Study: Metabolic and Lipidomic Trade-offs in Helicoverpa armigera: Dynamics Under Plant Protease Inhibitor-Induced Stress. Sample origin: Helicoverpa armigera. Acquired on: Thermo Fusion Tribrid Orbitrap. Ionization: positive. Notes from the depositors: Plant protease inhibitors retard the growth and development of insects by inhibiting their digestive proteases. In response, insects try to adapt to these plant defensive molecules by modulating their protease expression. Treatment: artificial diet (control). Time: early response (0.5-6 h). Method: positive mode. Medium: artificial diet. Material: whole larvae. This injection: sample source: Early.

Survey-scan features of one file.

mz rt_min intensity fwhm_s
556.5303 12.40 1.1e5 18
693.5646 12.43 5.4e5 13
602.5488 12.43 2.9e5 7
569.5144 12.43 2.9e5 7
607.4704 12.43 2.2e5 11
555.3540 12.43 8.4e4 14
584.4737 12.43 7.9e4 13
702.5383 12.43 7.7e4 13
688.6093 12.46 1.2e6 16
684.2038 12.46 1.0e6 13
562.5563 12.46 7.6e5 14
480.5142 12.46 6.1e5 11
633.4863 12.46 5.5e5 13
800.6603 12.46 5.1e5 11
782.6505 12.46 5.1e5 9
685.4995 12.46 4.8e5 11
651.5761 12.46 2.3e5 14
679.4313 12.46 1.9e5 9
844.6881 12.46 1.7e5 11
261.2213 12.46 1.4e5 11
895.7409 12.46 1.2e5 13
1181.0647 12.49 6.4e5 7
876.7303 12.49 3.1e5 23
754.6559 12.49 2.5e5 16
614.5358 12.49 1.8e5 16
944.5595 12.49 7.3e4 7
808.6666 12.52 3.8e5 14
429.3729 12.52 1.6e5 23
782.6679 12.55 1.0e6 11
711.5152 12.55 4.8e5 12
756.6498 12.55 4.4e5 11
800.5576 12.55 3.4e5 14
799.6320 12.55 2.4e5 9
548.5042 12.55 2.3e5 13
780.6729 12.55 2.2e5 9
640.5523 12.55 1.6e5 11
659.4071 12.55 1.3e5 11
659.5015 12.58 8.8e5 14
638.6046 12.58 5.6e5 13
341.3050 12.58 5.3e5 11
524.5406 12.58 2.5e5 11
726.6250 12.58 1.8e5 16
925.7905 12.58 1.5e5 9
955.7731 12.58 1.4e5 43
916.7617 12.58 1.2e5 41
636.5925 12.58 1.1e5 9
901.7326 12.58 1.0e5 31
806.6490 12.58 7.3e4 9
828.6510 12.61 1.2e5 16
792.5891 12.61 1.0e5 22
668.6193 12.64 9.8e5 11
582.5827 12.64 9.2e5 13
822.5984 12.64 4.8e5 39
931.7016 12.64 4.3e5 20
669.5439 12.64 3.9e5 11
802.6767 12.64 3.5e5 9
666.5679 12.64 3.4e5 11
634.5749 12.64 3.4e5 11
802.5696 12.64 3.2e5 14
752.6414 12.64 3.0e5 14
827.6361 12.64 2.2e5 36
656.6192 12.64 2.0e5 11
781.6754 12.64 1.9e5 12
769.6205 12.64 1.8e5 13
311.1853 12.64 1.5e5 63
805.5546 12.64 1.4e5 18
307.2631 12.64 1.3e5 9
624.5933 12.67 1.2e6 11
606.5828 12.67 4.3e5 13
588.5723 12.67 3.6e5 11
658.5749 12.67 3.3e5 13
646.5748 12.67 1.8e5 15
783.6112 12.67 1.6e5 18
788.6596 12.70 7.8e5 14
1021.7964 12.70 4.2e5 13
995.7803 12.70 3.0e5 15
788.5497 12.70 2.5e5 13
1004.7690 12.70 2.4e5 11
197.1558 12.70 2.0e5 22
978.7526 12.70 1.9e5 15
756.5571 12.70 1.7e5 45
870.5555 12.70 1.3e5 13
829.6552 12.70 1.2e5 20
830.6391 12.70 1.2e5 16
512.4159 12.70 8.8e4 24
616.5648 12.73 8.4e5 13
594.5462 12.73 6.8e5 24
789.5769 12.73 5.5e5 18
631.5281 12.73 4.2e5 15
197.1529 12.73 3.6e5 18
568.5303 12.73 2.4e5 27
197.4036 12.73 1.7e5 16
690.6027 12.73 1.5e5 16
795.2246 12.73 1.5e5 15
626.5729 12.76 9.6e5 11
633.5075 12.76 5.4e5 18
832.6545 12.76 4.9e5 15
740.6402 12.76 3.5e5 15
811.1017 12.76 3.3e5 13
826.5738 12.76 2.8e5 15
799.1007 12.76 2.1e5 11
788.6848 12.76 1.7e5 18
766.6563 12.79 7.1e5 15
746.6066 12.79 4.2e5 20
823.6313 12.79 3.6e5 13
788.6726 12.79 3.0e5 20
811.6293 12.79 2.5e5 15
826.6344 12.79 2.3e5 36
958.7898 12.79 2.3e5 30
710.6297 12.79 2.0e5 29
511.3279 12.79 1.6e5 60
599.5017 12.79 1.4e5 28
788.5376 12.79 1.4e5 11
748.5865 12.79 1.3e5 15
804.6577 12.79 1.1e5 9
1014.5624 12.79 9.8e4 11
850.5554 12.79 9.2e4 16
468.3896 12.79 8.3e4 22
652.5882 12.83 8.6e5 17
792.6286 12.83 7.1e5 18
794.6045 12.83 5.5e5 15
799.6090 12.83 4.5e5 15
668.6558 12.83 4.5e5 13
793.6733 12.83 3.8e5 22
849.6088 12.83 3.5e5 15
659.5237 12.83 3.3e5 11
796.1099 12.83 3.1e5 11
765.6100 12.83 3.0e5 16
810.0915 12.83 2.9e5 15
946.5751 12.83 2.3e5 17
295.2632 12.83 2.2e5 26
951.7056 12.83 2.1e5 38
657.5441 12.83 1.9e5 15
868.5588 12.83 1.9e5 13
782.0937 12.83 1.6e5 15
852.7297 12.83 1.6e5 27
569.5341 12.83 1.5e5 20
897.7160 12.83 1.5e5 17
297.2424 12.83 1.4e5 25
795.1013 12.83 1.2e5 13
197.4064 12.83 1.1e5 16
678.6405 12.83 8.1e4 7
842.6554 12.86 6.2e5 21
862.6298 12.86 2.5e5 19
354.4096 12.86 2.5e5 34
797.6269 12.86 2.5e5 20
881.6863 12.86 1.4e5 7
567.5353 12.86 1.1e5 7
917.5955 12.86 9.1e4 15
704.6171 12.89 4.1e5 11
660.5908 12.89 3.0e5 13
466.4987 12.89 2.6e5 13
904.6025 12.89 2.3e5 25
626.6088 12.92 6.0e5 13
620.5984 12.92 5.6e5 11
768.6299 12.92 3.5e5 11
670.6358 12.92 2.0e5 11
685.5381 12.92 1.5e5 13
632.5977 12.92 1.1e5 17
648.6300 12.92 1.1e5 9
593.5985 12.95 1.2e6 13
687.5154 12.95 9.7e5 13
602.5876 12.95 8.6e5 9
608.5984 12.95 6.9e5 13
907.7013 12.95 6.2e5 25
716.6409 12.95 6.1e5 15
635.5017 12.95 3.3e5 15
293.2476 12.95 3.2e5 15
913.6910 12.95 2.4e5 11
814.5875 12.95 1.8e5 21
890.7451 12.95 1.7e5 41
652.6244 12.95 1.7e5 23
590.5874 12.95 1.5e5 11
780.6728 12.95 1.5e5 26
952.7088 12.95 1.3e5 36
949.6904 12.95 1.3e5 26
677.4864 12.95 1.2e5 13
971.7792 12.95 1.1e5 7
757.5583 12.95 9.0e4 25
540.5359 12.95 6.3e4 11
791.6638 12.98 9.0e5 17
792.6704 12.98 7.8e5 23
341.3051 12.98 6.1e5 11
605.5507 12.98 4.9e5 9
597.5458 12.98 4.1e5 11
623.5616 12.98 2.7e5 11
980.7690 12.98 2.5e5 14
755.5034 12.98 2.3e5 19
721.5955 12.98 2.3e5 19
592.5667 12.98 2.1e5 12
882.7187 12.98 2.1e5 17
508.5456 12.98 1.9e5 10
706.5987 12.98 1.9e5 15
818.6867 12.98 1.4e5 11
714.5350 12.98 1.2e5 15
850.7143 12.98 1.1e5 17
295.2268 12.98 1.0e5 17
642.5676 13.01 6.1e5 13
997.7952 13.01 3.3e5 12
661.5180 13.01 2.8e5 12
